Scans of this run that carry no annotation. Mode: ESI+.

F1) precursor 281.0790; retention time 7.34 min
# DOMINANT, above 20% of base peak
79.100, 82.061, 95.086, 105.071, 109.100, 111.106, 121.100, 123.117, 125.093, 133.100, 136.934, 137.125, 138.133, 143.085, 175.039, 176.152, 181.168, 201.101, 209.082, 213.021, 215.069, 219.183, 229.082, 239.185, 261.122, 262.250, 263.123, 268.093

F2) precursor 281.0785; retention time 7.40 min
# DOMINANT, above 20% of base peak
230.940, 266.220, 281.081
# INTERMEDIATE, 5-20%
83.086, 107.088, 142.079, 157.015, 163.076, 165.162, 173.060, 181.087, 193.058, 205.195, 213.062, 221.192, 223.091, 229.096, 235.099, 237.183, 243.121, 259.093, 263.127, 264.193, 267.086, 276.863
# MINOR, below 5%
153.113

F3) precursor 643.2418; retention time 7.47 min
# DOMINANT, above 20% of base peak
468.178, 541.214, 542.211, 569.208, 570.206, 623.242, 641.285, 643.243
# INTERMEDIATE, 5-20%
81.070, 400.158, 425.165, 426.162, 439.146, 441.190, 442.182, 454.163, 455.243, 467.171, 469.186, 481.152, 482.159, 485.183, 496.179, 514.208, 571.207, 597.192, 598.193, 619.346

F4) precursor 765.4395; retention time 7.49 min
# DOMINANT, above 20% of base peak
519.291, 765.440
# INTERMEDIATE, 5-20%
335.251, 487.215, 505.377, 761.481, 763.424
# MINOR, below 5%
108.089, 109.111, 185.119, 205.091, 300.060, 316.123, 317.183, 321.156, 361.241, 463.324, 488.217, 520.302, 520.333, 544.146, 571.357, 607.278, 623.201, 721.416, 747.431, 762.396, 762.481

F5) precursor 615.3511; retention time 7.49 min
# DOMINANT, above 20% of base peak
615.351
# INTERMEDIATE, 5-20%
331.189, 333.200, 361.231, 613.253, 613.328, 613.376
# MINOR, below 5%
107.085, 116.020, 189.055, 227.133, 249.114, 267.129, 305.141, 319.159, 323.074, 327.146, 332.181, 333.108, 367.183, 370.132, 381.213, 394.127, 398.129, 480.208, 569.241, 605.329, 613.185

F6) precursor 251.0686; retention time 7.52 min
# DOMINANT, above 20% of base peak
251.070
# INTERMEDIATE, 5-20%
95.079, 133.108, 161.071, 161.096, 176.051, 189.051, 194.104, 195.066, 203.117, 204.080, 208.002, 217.190, 222.196
# MINOR, below 5%
121.025, 182.119, 192.079

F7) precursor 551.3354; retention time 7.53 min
# DOMINANT, above 20% of base peak
551.338
# INTERMEDIATE, 5-20%
145.104, 159.120, 251.102, 259.176, 317.180, 382.184, 439.233, 491.315, 492.318, 549.245, 549.296
# MINOR, below 5%
188.082, 207.140, 222.152, 247.084, 290.090, 291.225, 305.251, 310.215, 323.159, 395.183, 424.198, 424.674, 440.273, 520.362, 548.250, 549.335

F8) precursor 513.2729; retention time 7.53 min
# DOMINANT, above 20% of base peak
367.186, 385.187, 513.271
# INTERMEDIATE, 5-20%
79.053, 107.086, 123.117, 211.061, 251.095, 253.101, 255.235, 256.234, 259.103, 281.081, 312.288, 338.017, 349.173, 351.176, 359.118, 365.157, 368.185, 374.163, 374.656, 375.171, 432.241, 511.256, 511.337, 511.374, 511.758

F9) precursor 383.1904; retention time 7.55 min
# DOMINANT, above 20% of base peak
116.070, 175.121, 313.142, 383.194
# INTERMEDIATE, 5-20%
114.100, 124.089, 130.097, 133.103, 189.119, 217.122, 223.119, 243.097, 244.097, 248.137, 257.081, 257.115, 266.120, 267.032, 269.135, 271.095, 281.290, 314.143, 361.202, 361.707, 362.104, 372.108, 373.692, 374.696

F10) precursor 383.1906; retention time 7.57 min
# DOMINANT, above 20% of base peak
175.120, 251.094, 287.123, 313.144, 345.241, 361.694, 371.102, 373.195, 383.195
# INTERMEDIATE, 5-20%
94.072, 107.089, 122.068, 137.092, 147.114, 176.124, 213.055, 229.089, 237.114, 243.168, 252.100, 257.081, 269.097, 271.104, 275.073, 276.135, 312.208, 333.178, 361.196

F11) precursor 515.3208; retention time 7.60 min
# DOMINANT, above 20% of base peak
515.319
# INTERMEDIATE, 5-20%
367.176, 513.269, 513.778
# MINOR, below 5%
97.066, 106.052, 131.088, 149.133, 199.022, 229.075, 247.091, 259.094, 259.171, 265.116, 317.178, 331.158, 334.305, 336.260, 339.266, 349.165, 366.169, 374.163, 374.661, 385.191, 411.254, 447.276, 512.310, 512.815

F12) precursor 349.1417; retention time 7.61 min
# DOMINANT, above 20% of base peak
349.143
# INTERMEDIATE, 5-20%
85.065, 95.011, 104.072, 126.062, 141.054, 158.104, 161.131, 175.030, 177.168, 179.105, 227.071, 241.126, 243.232, 248.191, 260.098, 274.164, 281.079, 281.101, 291.140, 311.239, 324.140, 335.187, 347.263
# MINOR, below 5%
253.094, 254.085, 335.289, 339.185

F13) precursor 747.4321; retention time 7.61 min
# DOMINANT, above 20% of base peak
267.159, 361.236, 745.484, 747.424
# INTERMEDIATE, 5-20%
111.081, 159.013, 162.990, 259.094, 264.083, 266.141, 337.268, 362.239, 380.086, 383.129, 398.233, 407.253, 418.507, 423.271, 481.262, 503.347, 512.311, 513.268, 535.296, 573.199, 634.304, 739.743, 744.311, 745.253

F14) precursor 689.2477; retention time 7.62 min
# DOMINANT, above 20% of base peak
455.171, 483.168, 527.159, 539.193, 602.239, 615.208, 643.204, 644.208, 645.207, 689.250
# INTERMEDIATE, 5-20%
361.237, 427.179, 428.178, 456.175, 457.173, 484.170, 485.171, 509.181, 511.156, 523.165, 528.159, 537.181, 540.198, 541.196, 570.177, 616.213, 617.209, 646.204

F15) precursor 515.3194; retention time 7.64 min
# DOMINANT, above 20% of base peak
243.100, 374.153, 374.650, 513.272, 513.375, 513.778, 515.321
# INTERMEDIATE, 5-20%
147.157, 203.052, 211.061, 226.086, 229.050, 229.079, 237.026, 239.097, 259.084, 269.113, 307.163, 327.294, 335.186, 349.161, 354.186, 367.182, 369.188, 375.169, 379.196, 385.192, 405.248

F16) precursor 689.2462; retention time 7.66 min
# DOMINANT, above 20% of base peak
229.082, 267.159, 361.235, 376.175, 483.169, 555.178, 643.205, 644.210, 687.398, 689.238
# INTERMEDIATE, 5-20%
239.063, 249.106, 329.101, 367.169, 415.189, 425.162, 438.224, 468.166, 472.180, 501.290, 555.383, 571.165, 572.193, 602.224, 602.274, 615.228, 645.218, 669.248

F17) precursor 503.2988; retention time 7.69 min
# DOMINANT, above 20% of base peak
189.054, 265.082, 503.299
# INTERMEDIATE, 5-20%
149.132, 235.130, 259.097, 283.133, 291.155, 379.196, 485.203, 501.355
# MINOR, below 5%
81.068, 133.064, 133.101, 159.045, 167.143, 168.068, 190.065, 203.073, 213.053, 229.086, 260.101, 264.110, 269.119, 281.106, 354.662, 396.153, 501.296

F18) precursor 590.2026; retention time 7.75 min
# DOMINANT, above 20% of base peak
345.245, 349.138, 590.196
# INTERMEDIATE, 5-20%
101.074, 104.071, 104.104, 119.083, 121.100, 175.148, 183.099, 202.016, 215.180, 231.113, 231.142, 240.102, 242.050, 243.168, 269.081, 280.093, 292.095, 308.068, 340.126, 346.242, 361.234, 363.215, 376.155, 377.032, 445.213

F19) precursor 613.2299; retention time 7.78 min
# DOMINANT, above 20% of base peak
539.195, 585.233, 586.238, 613.229
# INTERMEDIATE, 5-20%
189.047, 384.128, 400.149, 412.148, 428.176, 429.194, 442.164, 443.172, 467.137, 468.133, 481.145, 496.179, 497.167, 509.141, 510.156, 523.169, 540.198, 541.193, 557.198, 558.205, 587.242, 610.271, 611.273, 611.362

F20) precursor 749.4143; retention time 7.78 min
# DOMINANT, above 20% of base peak
265.085, 267.161, 313.274, 505.391, 507.179, 508.181
# INTERMEDIATE, 5-20%
147.042, 157.098, 175.114, 193.122, 195.098, 235.132, 239.240, 241.167, 259.144, 262.073, 268.161, 281.177, 314.278, 409.236, 455.221, 493.179, 495.204, 507.265, 509.153, 511.802, 747.419, 747.475

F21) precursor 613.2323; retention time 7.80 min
# DOMINANT, above 20% of base peak
391.202, 539.193, 585.251, 586.240, 610.279, 611.289, 611.333, 613.228
# INTERMEDIATE, 5-20%
141.066, 197.095, 205.091, 269.112, 286.042, 303.090, 311.130, 349.213, 368.230, 384.141, 418.180, 459.177, 471.843, 481.149, 485.166, 532.260, 550.246, 587.213, 597.392, 610.413

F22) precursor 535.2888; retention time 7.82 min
# DOMINANT, above 20% of base peak
176.991, 195.000, 229.080, 244.060, 251.126, 272.058, 281.078, 339.290, 405.268, 436.179, 463.271, 493.138, 532.362, 533.285, 533.347, 535.286
# INTERMEDIATE, 5-20%
81.070, 134.049, 250.140, 316.994, 341.099, 371.200, 397.171, 419.192, 493.330, 521.200, 524.205, 533.416

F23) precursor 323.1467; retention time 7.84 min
# DOMINANT, above 20% of base peak
323.147
# INTERMEDIATE, 5-20%
219.173, 239.067, 281.086, 282.081, 299.086
# MINOR, below 5%
97.103, 120.092, 133.100, 139.948, 149.133, 155.978, 157.110, 177.044, 183.081, 221.193, 241.049, 252.054, 280.106, 280.141, 285.116, 294.088, 295.993, 297.077, 306.250, 307.082, 314.102, 315.048

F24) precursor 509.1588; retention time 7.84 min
# DOMINANT, above 20% of base peak
182.099, 251.070, 265.084, 266.154, 281.079, 313.131, 339.289, 340.293, 382.165, 507.179
# INTERMEDIATE, 5-20%
159.041, 223.096, 237.148, 238.128, 245.078, 252.071, 253.180, 267.024, 269.209, 282.079, 401.118, 438.727, 465.328, 466.345, 475.282, 483.173, 506.344, 507.299

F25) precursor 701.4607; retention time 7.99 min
# DOMINANT, above 20% of base peak
131.085, 363.253, 699.450, 701.460
# INTERMEDIATE, 5-20%
123.042, 221.118, 267.158, 278.079, 283.152, 289.159, 297.094, 311.198, 313.278, 333.201, 351.230, 364.256, 375.083, 389.232, 432.120, 455.191, 469.199, 475.324, 524.415, 538.152, 667.501, 684.503, 698.429, 699.282

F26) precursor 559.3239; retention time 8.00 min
# DOMINANT, above 20% of base peak
203.071, 245.081, 257.082, 313.145, 559.325
# INTERMEDIATE, 5-20%
163.109, 175.041, 187.045, 204.073, 215.072, 246.085, 258.086, 301.210, 313.279, 314.152, 331.190, 387.214, 543.381, 557.237, 557.294
# MINOR, below 5%
105.076, 135.117, 266.074, 269.182, 315.135, 327.149, 365.218, 404.140

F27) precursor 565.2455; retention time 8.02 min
# DOMINANT, above 20% of base peak
547.230, 565.246
# INTERMEDIATE, 5-20%
253.077, 265.080, 310.106, 321.147, 322.102, 324.099, 338.100, 340.112, 393.209, 421.204, 475.213, 520.235, 537.250, 538.251, 548.249, 563.233
# MINOR, below 5%
301.098, 408.232, 431.184, 449.192, 474.206, 492.208, 507.246, 546.392, 549.255, 562.338

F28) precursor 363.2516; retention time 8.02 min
# DOMINANT, above 20% of base peak
229.088, 321.146, 363.247
# INTERMEDIATE, 5-20%
77.005, 81.071, 131.083, 133.065, 134.038, 134.060, 154.943, 155.085, 175.951, 213.043, 214.274, 217.102, 245.087, 257.192, 259.163, 261.016, 265.047, 293.136, 315.143, 317.177, 321.107, 322.146, 323.141, 337.218, 361.090

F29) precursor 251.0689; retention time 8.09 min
# DOMINANT, above 20% of base peak
118.921, 136.932, 195.068, 251.070
# INTERMEDIATE, 5-20%
78.039, 81.069, 83.091, 93.071, 95.085, 105.071, 119.089, 139.041, 145.102, 176.044, 186.109, 213.035, 219.877, 239.006

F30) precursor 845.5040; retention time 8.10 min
# DOMINANT, above 20% of base peak
523.404, 843.491, 845.505
# INTERMEDIATE, 5-20%
81.033, 147.118, 193.122, 211.134, 267.165, 285.167, 313.274, 429.207, 505.390, 524.407, 535.288, 551.281, 667.444, 668.441
# MINOR, below 5%
127.038, 157.103, 259.094, 314.281, 430.209, 441.137, 533.278, 552.292, 623.302, 669.449, 841.466

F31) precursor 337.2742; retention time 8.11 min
# DOMINANT, above 20% of base peak
337.270
# INTERMEDIATE, 5-20%
81.075, 83.090, 93.068, 97.061, 115.075, 123.118, 163.158, 165.055, 169.089, 239.172, 261.227, 263.236, 265.189, 291.193, 305.090, 315.107, 317.148, 327.188
# MINOR, below 5%
82.075, 95.079, 147.120, 195.107, 276.981, 281.187, 310.147, 311.079, 335.264

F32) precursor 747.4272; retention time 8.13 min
# DOMINANT, above 20% of base peak
747.428
# INTERMEDIATE, 5-20%
469.203, 519.290, 745.483
# MINOR, below 5%
85.028, 97.029, 121.103, 193.124, 267.001, 267.153, 334.237, 364.970, 365.196, 425.270, 427.194, 447.240, 457.226, 470.199, 475.209, 520.296, 568.474, 585.206, 671.274, 718.209, 744.303, 745.267, 745.320, 745.404

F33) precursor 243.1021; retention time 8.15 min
# DOMINANT, above 20% of base peak
131.049, 189.054, 243.103
# INTERMEDIATE, 5-20%
129.070, 145.065, 159.040, 173.060, 175.038, 177.055, 187.039, 201.054, 202.062
# MINOR, below 5%
115.058, 117.070, 128.061, 155.088, 170.073, 171.079, 174.066, 187.076, 188.044, 188.069, 189.025, 203.068, 213.055, 214.058, 215.072, 227.073

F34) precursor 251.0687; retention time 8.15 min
# DOMINANT, above 20% of base peak
251.070
# INTERMEDIATE, 5-20%
97.098, 117.088, 136.930, 137.052, 159.030, 179.778, 180.983, 193.085, 195.071, 201.124, 207.020, 210.960, 211.037, 212.065, 218.111, 222.135, 232.148, 234.079, 245.029
# MINOR, below 5%
105.029, 164.958, 194.944, 195.777, 217.157, 218.204

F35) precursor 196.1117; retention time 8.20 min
# DOMINANT, above 20% of base peak
131.000, 134.020, 149.010, 157.064, 161.037, 167.018, 170.041, 179.047, 182.054, 193.062, 196.112
# INTERMEDIATE, 5-20%
95.082, 97.102, 111.010, 112.990, 128.003, 135.957, 152.982, 162.026, 162.165, 188.015, 192.023, 193.036

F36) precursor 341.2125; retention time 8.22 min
# DOMINANT, above 20% of base peak
341.214
# INTERMEDIATE, 5-20%
123.042, 173.027
# MINOR, below 5%
111.082, 123.107, 124.045, 127.076, 141.049, 155.112, 161.134, 164.981, 198.030, 201.172, 213.058, 213.089, 245.119, 253.112, 265.079, 278.782, 281.081, 283.091, 285.051, 305.267, 321.068, 322.162, 325.149, 332.177, 338.023

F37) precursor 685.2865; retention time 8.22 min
# DOMINANT, above 20% of base peak
591.263, 592.264, 685.284
# INTERMEDIATE, 5-20%
229.090, 267.160, 269.175, 280.188, 418.203, 433.209, 446.215, 447.217, 460.219, 473.198, 482.221, 489.196, 490.237, 493.217, 494.225, 503.204, 503.243, 516.219, 517.226, 535.220, 573.265, 579.224, 593.250, 623.288, 624.286

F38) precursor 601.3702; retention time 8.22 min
# DOMINANT, above 20% of base peak
601.370
# INTERMEDIATE, 5-20%
333.204, 341.213, 345.243, 389.226, 599.361
# MINOR, below 5%
125.057, 149.134, 208.142, 215.149, 271.100, 279.170, 284.094, 297.167, 339.762, 343.199, 349.145, 357.203, 362.062, 363.224, 390.141, 390.228, 465.217, 476.159, 524.285, 554.146, 598.270, 598.333

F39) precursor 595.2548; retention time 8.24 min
# DOMINANT, above 20% of base peak
551.267, 552.267, 595.257
# INTERMEDIATE, 5-20%
267.095, 287.056, 350.158, 364.296, 377.171, 421.244, 432.203, 432.247, 433.162, 433.240, 440.106, 447.216, 448.225, 449.194, 451.219, 461.231, 462.207, 463.212, 477.223, 477.260, 478.221, 522.224, 553.264, 593.214, 593.264

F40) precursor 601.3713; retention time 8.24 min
# DOMINANT, above 20% of base peak
599.359, 601.373
# INTERMEDIATE, 5-20%
163.150, 286.078, 333.201, 343.204, 345.240, 363.286, 386.111, 476.128, 501.232, 554.264, 599.413
# MINOR, below 5%
81.067, 93.069, 143.106, 147.119, 229.084, 238.931, 239.189, 281.043, 281.076, 303.056, 382.868, 391.234, 461.246, 463.273, 538.214

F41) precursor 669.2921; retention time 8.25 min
# DOMINANT, above 20% of base peak
547.234, 591.226, 592.227, 623.251, 624.258, 669.292
# INTERMEDIATE, 5-20%
345.239, 349.140, 445.200, 446.212, 459.212, 460.224, 461.225, 462.206, 473.232, 474.235, 475.246, 501.228, 503.245, 518.195, 519.235, 520.239, 529.221, 535.235, 548.235, 595.254, 605.244, 625.253

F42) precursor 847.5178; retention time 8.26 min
# DOMINANT, above 20% of base peak
847.518
# INTERMEDIATE, 5-20%
519.293, 529.391, 843.489, 844.489, 845.498
# MINOR, below 5%
109.103, 145.103, 147.115, 149.134, 269.176, 274.216, 313.277, 339.174, 351.213, 353.215, 413.212, 481.390, 523.402, 524.342, 533.270, 552.292, 569.297, 605.246, 669.462, 781.536, 782.535, 844.996

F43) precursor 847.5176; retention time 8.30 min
# DOMINANT, above 20% of base peak
847.518
# INTERMEDIATE, 5-20%
519.291, 569.295, 843.487, 844.488, 845.495
# MINOR, below 5%
85.028, 101.024, 159.112, 185.044, 243.085, 261.223, 301.085, 313.273, 335.262, 351.214, 407.252, 481.416, 507.406, 520.293, 529.379, 535.282, 551.283, 570.300, 591.319, 623.233, 685.462, 846.018

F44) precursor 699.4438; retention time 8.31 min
# DOMINANT, above 20% of base peak
699.444
# INTERMEDIATE, 5-20%
333.204, 389.229, 613.372, 697.431
# MINOR, below 5%
303.155, 313.271, 315.192, 334.207, 347.179, 349.204, 390.235, 591.255, 611.392, 612.393, 614.379

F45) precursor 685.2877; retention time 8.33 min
# DOMINANT, above 20% of base peak
460.223, 493.223, 516.220, 579.227, 591.260, 592.255, 623.286, 685.286
# INTERMEDIATE, 5-20%
119.084, 260.113, 431.189, 432.239, 446.210, 447.212, 459.216, 461.225, 463.214, 503.207, 518.229, 535.228, 547.265, 580.229, 593.246, 611.250, 612.260, 624.297, 639.241, 683.313

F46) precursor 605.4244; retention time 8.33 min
# DOMINANT, above 20% of base peak
602.372, 605.422
# INTERMEDIATE, 5-20%
345.241, 349.142, 365.137, 366.135, 381.296, 505.171, 603.387
# MINOR, below 5%
121.102, 125.057, 189.054, 235.133, 281.075, 338.104, 346.241, 350.146, 374.222, 461.142, 461.216, 475.299, 489.217, 498.242, 506.162, 517.437, 519.222, 547.266, 601.391

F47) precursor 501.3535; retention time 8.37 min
# DOMINANT, above 20% of base peak
259.099, 374.158, 385.191, 501.352
# INTERMEDIATE, 5-20%
97.030, 109.025, 174.076, 183.066, 184.047, 221.107, 229.047, 229.142, 244.097, 245.116, 275.204, 280.090, 284.126, 293.061, 331.160, 356.250, 358.429, 364.145, 367.178, 374.664, 411.232, 493.290, 498.286, 499.247

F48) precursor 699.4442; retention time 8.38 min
# DOMINANT, above 20% of base peak
697.429, 699.444
# INTERMEDIATE, 5-20%
333.203, 359.214, 389.226
# MINOR, below 5%
313.274, 331.187, 334.210, 360.225, 387.212, 461.226, 696.414

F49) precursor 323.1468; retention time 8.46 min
# DOMINANT, above 20% of base peak
321.237, 323.146
# INTERMEDIATE, 5-20%
81.073, 123.078, 213.059, 228.042, 241.050, 255.062, 281.076, 296.133, 299.081
# MINOR, below 5%
133.064, 155.088, 171.083, 173.982, 199.038, 207.082, 210.871, 227.070, 252.092, 265.135, 269.107, 271.092, 281.019, 282.101, 284.232, 285.044, 292.161

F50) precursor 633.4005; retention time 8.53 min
# DOMINANT, above 20% of base peak
91.054, 97.029, 121.066, 128.062, 155.106, 159.115, 185.130, 188.075, 300.141, 313.280, 314.276, 315.283, 367.180, 373.194, 403.195, 456.181, 468.378, 505.188, 633.410
# INTERMEDIATE, 5-20%
196.089, 196.170, 405.224, 420.209, 432.242, 433.733, 449.204, 537.225, 631.251

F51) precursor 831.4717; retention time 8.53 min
# DOMINANT, above 20% of base peak
831.472
# INTERMEDIATE, 5-20%
575.235, 659.358, 669.412
# MINOR, below 5%
97.100, 161.117, 185.040, 239.161, 248.140, 249.081, 313.274, 317.181, 378.123, 379.175, 398.138, 405.130, 413.179, 415.182, 497.312, 503.303, 523.338, 576.237, 577.240, 579.249, 605.233, 629.377, 660.344, 670.416

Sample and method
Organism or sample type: Citrus sinensis
Mass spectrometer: maXis 4G
Preparation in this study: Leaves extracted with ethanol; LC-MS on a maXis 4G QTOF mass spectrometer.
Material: leaf
Method: maXis 4G LC-MS
Extract: ethanol
Dataset: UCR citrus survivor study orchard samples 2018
